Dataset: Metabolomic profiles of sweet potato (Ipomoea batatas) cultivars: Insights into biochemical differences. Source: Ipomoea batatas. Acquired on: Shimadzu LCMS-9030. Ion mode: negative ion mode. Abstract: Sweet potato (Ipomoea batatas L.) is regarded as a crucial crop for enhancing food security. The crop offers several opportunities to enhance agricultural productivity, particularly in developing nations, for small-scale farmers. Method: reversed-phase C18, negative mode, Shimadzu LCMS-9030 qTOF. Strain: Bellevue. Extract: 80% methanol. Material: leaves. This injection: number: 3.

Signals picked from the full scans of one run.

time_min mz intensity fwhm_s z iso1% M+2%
3.56 613.143 1.1e3 4 - - -
3.56 354.390 1.0e3 4 - - -
3.56 305.175 2.5e3 6 - - -
3.56 740.172 1.4e3 4 - - -
3.56 547.116 9.3e2 2 - - -
3.57 387.130 1.7e3 6 1 25 -
3.57 825.207 1.0e3 5 - - -
3.57 382.114 9.7e2 4 - - -
3.57 383.045 2.0e3 4 - - -
3.57 385.152 1.3e3 4 - - -
3.57 725.232 1.1e3 5 - - -
3.57 863.228 9.6e2 2 - - -
3.57 815.170 2.0e3 7 1 58 -
3.57 895.199 1.1e3 4 - - -
3.57 533.232 1.0e3 3 - - -
3.58 737.142 1.6e3 5 1 48 -
3.58 739.174 3.0e3 10 - - -
3.58 437.146 1.7e3 4 - - -
3.58 532.246 1.5e3 2 - - -
3.58 863.219 1.3e3 4 - - -
3.59 423.074 2.1e3 6 - - -
3.59 512.150 1.8e3 4 1 41 -
3.59 714.173 9.1e2 2 - - -
3.59 855.211 1.6e3 4 - - -
3.59 739.684 1.5e3 6 - - -
3.59 555.122 1.4e3 7 - - -
3.59 477.105 1.3e3 5 - - -
3.59 963.238 9.5e2 6 - - -
3.59 629.085 9.1e2 2 - - -
3.60 443.157 1.6e3 4 - - -
3.60 703.156 1.0e3 6 - - -
3.60 724.176 9.1e2 6 - - -
3.60 499.146 9.0e2 3 - - -
3.60 517.156 2.8e3 6 1 34 -
3.60 447.152 2.7e3 4 1 25 -
3.60 713.172 1.4e3 7 - - -
3.60 493.136 9.8e2 4 - - -
3.60 891.202 2.2e3 5 1 56 39
3.60 563.164 2.0e3 3 - - -
3.60 435.108 1.8e3 5 - - -
3.60 465.105 1.7e3 5 - - -
3.60 667.177 1.1e3 3 - - -
3.60 553.132 1.1e3 4 - - -
3.60 821.226 1.0e3 3 - - -
3.61 397.115 2.0e3 3 - - -
3.61 433.209 1.9e3 5 1 44 -
3.61 569.124 1.4e3 6 - - -
3.61 740.181 1.4e3 6 - - -
3.61 977.209 1.3e3 1 - - -
3.61 391.141 1.2e3 4 - - -
3.61 425.168 1.2e3 3 - - -
3.61 913.214 1.2e3 4 - - -
3.61 817.180 1.1e3 10 - - -
3.61 433.097 2.2e3 7 2 51 -
3.61 780.201 1.2e3 4 - - -
3.61 409.061 1.1e3 5 - - -
3.61 393.177 1.0e3 8 - - -
3.61 721.164 9.1e2 5 1 74 -
3.61 514.121 9.0e2 2 - - -
3.61 353.200 3.5e3 4 - - -
3.61 924.251 1.8e3 4 - - -
3.61 623.163 1.5e3 12 - - -
3.61 623.317 9.8e2 3 - - -
3.61 489.108 9.8e2 3 - - -
3.61 442.102 9.2e2 8 - - -
3.62 295.083 1.7e3 4 - - -
3.62 531.240 1.6e3 1 - - -
3.62 570.131 1.5e3 5 2 60 -
3.62 438.141 1.3e3 5 - - -
3.62 635.163 1.1e3 4 - - -
3.62 665.173 3.7e3 4 1 41 -
3.62 769.205 3.5e3 5 1 36 -
3.62 191.019 2.2e3 2 - - -
3.62 820.223 1.9e3 4 - - -
3.62 872.226 1.7e3 6 - - -
3.62 381.083 1.4e3 4 - - -
3.62 383.099 3.8e3 4 - - -
3.62 939.242 1.6e3 5 - - -
3.62 593.133 1.4e3 4 2 54 -
3.62 449.110 1.3e3 6 - - -
3.62 547.111 1.3e3 7 - - -
3.62 545.125 1.1e3 3 - - -
3.62 551.178 1.1e3 4 - - -
3.62 611.155 1.0e3 2 - - -
3.62 857.216 9.4e2 2 - - -
3.63 462.110 1.8e3 3 - - -
3.63 273.008 1.7e3 5 - - -
3.63 609.146 1.6e3 5 - - -
3.63 905.236 1.2e3 4 - - -
3.63 569.626 1.0e3 7 - - -
3.63 901.235 9.6e2 8 - - -
3.63 353.177 9.4e2 4 - - -
3.63 399.130 2.6e3 4 1 33 -
3.63 351.130 2.6e3 4 - - -
3.63 195.030 1.9e3 3 - - -
3.63 907.214 1.5e3 4 - - -
3.63 562.133 9.7e2 4 - - -
3.63 635.113 9.1e2 5 - - -
3.64 868.205 3.1e3 10 - - -
3.64 692.168 1.8e3 7 - - -
